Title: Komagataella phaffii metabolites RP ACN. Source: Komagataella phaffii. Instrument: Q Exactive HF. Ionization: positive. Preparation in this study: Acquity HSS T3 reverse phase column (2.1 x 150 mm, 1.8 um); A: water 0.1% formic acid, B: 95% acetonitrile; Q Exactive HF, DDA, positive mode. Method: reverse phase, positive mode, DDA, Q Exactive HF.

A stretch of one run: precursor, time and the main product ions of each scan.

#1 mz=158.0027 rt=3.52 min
mass/charge, Abundance
57.0699, 4
58.0652, 3
73.0470, 6
78.9970, 6
88.0755, 3
97.0076, 38
102.0913, 6
106.9919, 28
111.9684, 11
112.0756, 3
116.0705, 4
125.0025, 100
129.9789, 10
140.0262, 7
152.9717, 3

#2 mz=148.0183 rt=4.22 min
mass/charge, Abundance
57.0128, 5
69.9284, 6
83.0703, 6
84.0443, 17
120.0236, 9
120.9648, 8
136.1707, 6
138.0341, 100
148.0183, 65

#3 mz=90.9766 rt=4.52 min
mass/charge, Abundance
56.9649, 33
65.0386, 22
65.0597, 6
72.9371, 100
73.0841, 17
76.0977, 8
84.0942, 8
88.0040, 8

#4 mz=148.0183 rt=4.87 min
mass/charge, Abundance
52.9157, 11
56.9591, 10
61.0911, 12
61.0928, 10
62.9371, 10
83.9159, 11
84.1148, 12
106.0503, 12
128.8898, 12
138.0339, 100
148.0183, 96

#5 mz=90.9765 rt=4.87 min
mass/charge, Abundance
55.9345, 9
56.9649, 30
64.9911, 6
65.0385, 19
72.9371, 100
73.0840, 15
88.0041, 14
89.0019, 7

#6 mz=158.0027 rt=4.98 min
mass/charge, Abundance
57.0700, 3
58.0653, 4
70.9417, 4
73.0469, 5
78.9970, 6
88.0756, 3
97.0076, 35
102.0913, 6
106.9919, 21
111.9684, 11
125.0024, 100
129.9789, 11
140.0261, 6

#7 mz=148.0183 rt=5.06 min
mass/charge, Abundance
70.1010, 7
82.9732, 7
84.0443, 23
120.9647, 18
138.0341, 100
148.0183, 48

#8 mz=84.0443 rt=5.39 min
mass/charge, Abundance
56.0497, 19
64.8934, 1
84.0443, 100

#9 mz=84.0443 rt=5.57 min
mass/charge, Abundance
56.0496, 16
58.0694, 1
84.0443, 100

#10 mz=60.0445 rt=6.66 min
mass/charge, Abundance
53.8737, 100

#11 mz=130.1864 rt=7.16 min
mass/charge, Abundance
57.0701, 88
74.0964, 100
88.1120, 5

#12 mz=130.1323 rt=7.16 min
mass/charge, Abundance
57.0701, 92
74.0964, 100
88.1120, 6

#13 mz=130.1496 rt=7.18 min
mass/charge, Abundance
57.0700, 91
74.0964, 100
88.1120, 4

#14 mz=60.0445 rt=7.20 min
mass/charge, Abundance
55.3691, 90
56.0127, 100

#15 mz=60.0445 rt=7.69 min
mass/charge, Abundance
50.9716, 100

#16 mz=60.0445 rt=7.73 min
mass/charge, Abundance
50.8942, 96
51.2514, 95
55.1142, 100
57.9273, 98

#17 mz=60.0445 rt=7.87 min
mass/charge, Abundance
54.3355, 100

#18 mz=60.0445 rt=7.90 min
mass/charge, Abundance
53.7410, 76
53.7523, 69
55.5708, 100

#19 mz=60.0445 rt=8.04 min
mass/charge, Abundance
52.6389, 100

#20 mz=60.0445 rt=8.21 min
mass/charge, Abundance
50.8257, 100
51.2014, 89

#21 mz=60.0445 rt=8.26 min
mass/charge, Abundance
55.2530, 100

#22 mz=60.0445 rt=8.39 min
mass/charge, Abundance
53.4286, 89
54.5649, 100
58.0874, 80

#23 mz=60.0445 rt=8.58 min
mass/charge, Abundance
51.5787, 100

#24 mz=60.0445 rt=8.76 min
mass/charge, Abundance
55.5732, 90
55.7081, 100

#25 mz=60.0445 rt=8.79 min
mass/charge, Abundance
57.1521, 100

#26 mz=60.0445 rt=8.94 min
mass/charge, Abundance
52.1314, 100

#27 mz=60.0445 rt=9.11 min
mass/charge, Abundance
50.2418, 100
57.7946, 91

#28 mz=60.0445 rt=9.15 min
mass/charge, Abundance
50.7820, 100
53.0948, 73
54.9369, 71

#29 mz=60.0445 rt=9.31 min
mass/charge, Abundance
51.7489, 95
52.5224, 100
56.9437, 87

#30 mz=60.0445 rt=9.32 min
mass/charge, Abundance
53.3295, 97
55.8063, 100
